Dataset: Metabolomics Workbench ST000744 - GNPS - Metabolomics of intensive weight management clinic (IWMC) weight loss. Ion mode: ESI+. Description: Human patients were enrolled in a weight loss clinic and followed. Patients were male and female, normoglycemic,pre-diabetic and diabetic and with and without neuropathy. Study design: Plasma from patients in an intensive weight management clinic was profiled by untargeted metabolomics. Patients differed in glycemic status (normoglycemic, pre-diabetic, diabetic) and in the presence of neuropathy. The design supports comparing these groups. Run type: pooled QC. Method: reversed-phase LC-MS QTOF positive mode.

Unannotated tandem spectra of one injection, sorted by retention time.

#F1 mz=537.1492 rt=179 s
<Mz>207.0287 223.0653 266.9976 281.0541 341.0149 355.0683 371.1017 403.1957 501.4681 519.1363 519.4488 520.1406</Mz>
<intensity>6 10 28 23 7 84 100 4 5 5 5 4</intensity>

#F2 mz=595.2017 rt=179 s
<Mz>59.0617 279.2299 281.2464 317.1118 391.3644 392.3608 405.3710 524.4614 535.3635 542.4705 559.4495 559.4698 560.4749 577.4820 578.4856 595.2041</Mz>
<intensity>15 3 2 6 2 2 2 3 2 8 2 4 35 14 26 100</intensity>

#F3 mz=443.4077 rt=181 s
<Mz>55.0555 71.0872 95.0852 97.1034 111.1151 115.1056 119.0822 142.0907 161.1342 195.2080 265.2578 273.2454 301.1438 309.2180 311.2900 323.2318 338.9961 339.0208 383.2504 389.3678 389.3889 390.3364 407.3903 425.3938 425.4073 443.4128</Mz>
<intensity>5 4 6 9 5 4 6 5 12 5 4 4 26 7 7 30 12 7 15 10 14 10 100 23 5 70</intensity>

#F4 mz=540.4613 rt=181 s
<Mz>133.0816 133.0864 159.1166 181.1244 189.1592 195.1429 217.1894 219.1783 251.1978 327.1947 371.3334 374.1215 400.9872 423.3478 441.4065 459.4036 459.4272 459.4415 469.4018 469.4287 484.3199 487.4247 505.4182 505.4406 522.3787 523.4315</Mz>
<intensity>5 5 5 10 7 8 6 6 27 15 18 6 6 4 15 4 5 6 45 11 7 75 87 47 18 100</intensity>

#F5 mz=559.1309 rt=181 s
<Mz>59.0625 358.0610 358.0917 359.0605 373.1039 374.0958 375.1137 376.0938 523.4567 524.1529 541.4592 542.1483 542.2957 557.5076 559.1329</Mz>
<intensity>1 1 1 1 1 4 2 2 2 1 5 1 2 1 100</intensity>

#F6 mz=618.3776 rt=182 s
<Mz>88.1124 119.0871 281.2391 315.2189 337.2292 337.2381 338.2458 339.2599 435.1690 435.1895 455.3377 531.2616 531.2896 559.1652 583.4094 601.4965 618.3782</Mz>
<intensity>23 1 1 1 4 1 5 1 2 1 2 4 4 2 2 2 100</intensity>

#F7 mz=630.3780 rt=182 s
<Mz>88.1157 100.1133 119.0843 187.1534 220.1741 263.1306 397.1855 531.2388 531.2714 595.4351 613.4895 630.3843</Mz>
<intensity>3 12 11 4 2 16 4 5 50 5 14 100</intensity>

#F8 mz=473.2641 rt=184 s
<Mz>59.0624 88.1129 220.1803 288.1811 413.2509 413.2692 420.3807 456.3968 473.2682</Mz>
<intensity>15 4 1 1 2 4 6 2 100</intensity>

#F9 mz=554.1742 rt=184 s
<Mz>119.0880 207.0322 223.0638 267.0016 281.0512 297.0828 355.0703 371.1018 420.1865 519.1449 537.1417 554.1736</Mz>
<intensity>5 14 22 17 24 7 71 100 6 12 7 38</intensity>

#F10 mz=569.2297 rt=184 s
<Mz>113.1335 143.0699 279.2279 319.2195 355.2407 392.3473 418.3789 465.2591 487.2423 488.4394 498.4341 509.2758 516.4532 534.4487 534.4709 551.4005 551.4684 552.4672 569.2305</Mz>
<intensity>1 1 3 4 3 3 3 2 5 3 5 3 14 9 20 2 2 14 100</intensity>

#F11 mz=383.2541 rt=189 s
<Mz>301.1402 323.2260 383.2527</Mz>
<intensity>8 100 74</intensity>

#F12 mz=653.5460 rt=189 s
<Mz>59.0605 143.0737 219.1685 345.2178 368.2840 401.2906 581.2222 593.4801 635.4404 637.3157 653.5410</Mz>
<intensity>7 1 2 1 2 6 5 6 3 4 100</intensity>

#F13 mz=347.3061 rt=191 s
<Mz>59.0648 81.0745 95.0819 97.1037 174.1330 253.0031 253.2563 254.2624 255.2615 269.9655 312.0094 327.2916 329.2953 330.0196 330.0743</Mz>
<intensity>9 5 10 5 14 4 17 6 16 21 5 16 100 33 5</intensity>

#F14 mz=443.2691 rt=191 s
<Mz>309.2099 323.2262 383.2513</Mz>
<intensity>47 100 26</intensity>

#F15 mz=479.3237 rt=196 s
<Mz>59.0633 88.1127 89.1160 217.1284 383.2475 419.3719 461.3913 479.3279</Mz>
<intensity>18 25 7 2 2 1 3 100</intensity>

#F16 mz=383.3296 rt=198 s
<Mz>301.1407 323.2251 365.3249 383.3291</Mz>
<intensity>39 31 2 100</intensity>

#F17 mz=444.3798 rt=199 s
<Mz>59.0619 121.0998 185.1153 227.1222 265.2529 309.2046 315.2517 323.2119 323.2330 324.2278 324.2688 341.2174 363.2911 363.3606 377.3139 381.3816 384.2435 384.2890 386.2962 391.3617 395.3488 409.3494 409.3777 427.2385 427.3337 427.3748 427.3840 444.3802</Mz>
<intensity>23 2 5 2 2 3 2 4 3 20 2 2 2 4 2 7 7 2 2 7 4 3 7 2 7 4 6 100</intensity>

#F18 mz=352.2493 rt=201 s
<Mz>74.0981</Mz>
<intensity>100</intensity>

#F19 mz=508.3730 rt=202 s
<Mz>88.1138 118.0875 118.1224 147.0195 297.2802 389.9936 402.9759 431.3131 448.2204 448.4102 449.3372 491.2466 491.3639 508.3692</Mz>
<intensity>27 2 12 2 5 7 5 7 2 4 7 2 4 100</intensity>

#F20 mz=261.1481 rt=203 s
<Mz>98.9743 99.9783 99.9849 139.9997 141.0083 159.0314 160.0061 160.0365 201.0596 261.1483</Mz>
<intensity>100 12 7 34 6 22 6 16 7 18</intensity>

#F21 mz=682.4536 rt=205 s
<Mz>59.0620 119.0862 133.0602 133.0880 177.1126 237.1581 279.1266 307.1207 397.1914 403.1828 411.1893 531.2880 565.2347 600.3934 624.3929 637.3501 665.3465 665.4811 673.9569 673.9837</Mz>
<intensity>26 16 12 16 10 11 7 7 9 6 27 40 7 9 7 7 100 5 7 29</intensity>

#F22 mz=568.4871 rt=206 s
<Mz>133.0870 177.1090 265.2149 279.2273 313.3089 327.2012 419.3295 433.3565 463.3981 487.4406 497.4363 508.2272 515.4429 515.4651 533.4625 551.4461 551.4684 566.6782 568.4829</Mz>
<intensity>5 4 7 5 6 6 3 4 3 3 17 3 24 7 63 22 27 3 100</intensity>

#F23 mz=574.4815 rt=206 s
<Mz>135.1131 149.0229 205.0867 277.2168 279.1594 279.2330 296.1817 296.2237 459.3467 473.3452 521.4072 521.4459 539.4461 556.4385 557.4529 574.4759</Mz>
<intensity>3 44 27 19 67 10 6 4 4 6 3 5 15 5 62 100</intensity>

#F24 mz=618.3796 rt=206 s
<Mz>88.1128 119.0903 133.0832 276.0882 276.1043 337.2339 400.1483 438.1965 506.1897 506.2058 558.1095 562.2685 600.2911 616.4315 618.3799</Mz>
<intensity>13 1 1 2 1 2 6 1 2 2 2 2 2 2 100</intensity>

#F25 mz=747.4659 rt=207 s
<Mz>177.0935 178.0966 276.0970 294.1048 382.1315 382.1519 438.2138 456.2264 506.1920 562.2512 618.3185 674.3786 687.3782 730.4391 747.4708</Mz>
<intensity>7 5 10 5 4 4 5 8 35 34 100 44 5 29 72</intensity>

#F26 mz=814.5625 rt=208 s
<Mz>184.0716 631.4714 754.3514 778.5360 778.5733 796.5085 796.5560 796.6129 814.5584</Mz>
<intensity>10 2 3 11 8 4 36 2 100</intensity>

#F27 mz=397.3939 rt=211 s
<Mz>59.0641 88.1105 119.0274 119.0876 133.0645 155.0299 171.1174 173.0410 207.0994 219.2139 263.1197 267.1865 285.1623 285.1856 296.2030 337.2396 337.2542 338.9669 339.2027 351.3040 379.3718</Mz>
<intensity>86 25 82 58 9 74 7 100 11 8 30 4 77 9 14 95 15 14 14 20 10</intensity>

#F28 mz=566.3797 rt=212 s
<Mz>119.0853 161.1008 184.0735 251.1996 266.9916 277.2207 399.2464 414.2593 495.4031 503.3355 510.1953 513.4236 530.4598 530.4874 531.1671 531.4471 548.3785 548.4056 548.4680 548.5160 549.3256 549.3555 549.3759 549.3896 549.4379 549.4647 549.4866 566.3804</Mz>
<intensity>54 9 14 36 8 17 7 7 6 8 16 42 11 8 16 46 57 5 8 14 15 96 21 33 26 14 8 100</intensity>

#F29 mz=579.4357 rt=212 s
<Mz>301.1397 561.4817 579.4374</Mz>
<intensity>100 15 54</intensity>

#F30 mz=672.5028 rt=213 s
<Mz>155.1061 171.1051 184.0730 227.1277 282.2874 301.1399 302.1487 313.2698 381.2148 381.2292 393.2982 394.3053 399.2379 414.2737 467.3735 483.3693 547.0194 577.0684 601.5187 612.3344 614.1973 637.1763 637.4631 637.5113 637.5665 655.4885 672.5080</Mz>
<intensity>1 1 1 7 1 1 4 1 1 4 5 8 21 1 16 19 2 2 1 1 2 1 23 5 1 10 100</intensity>
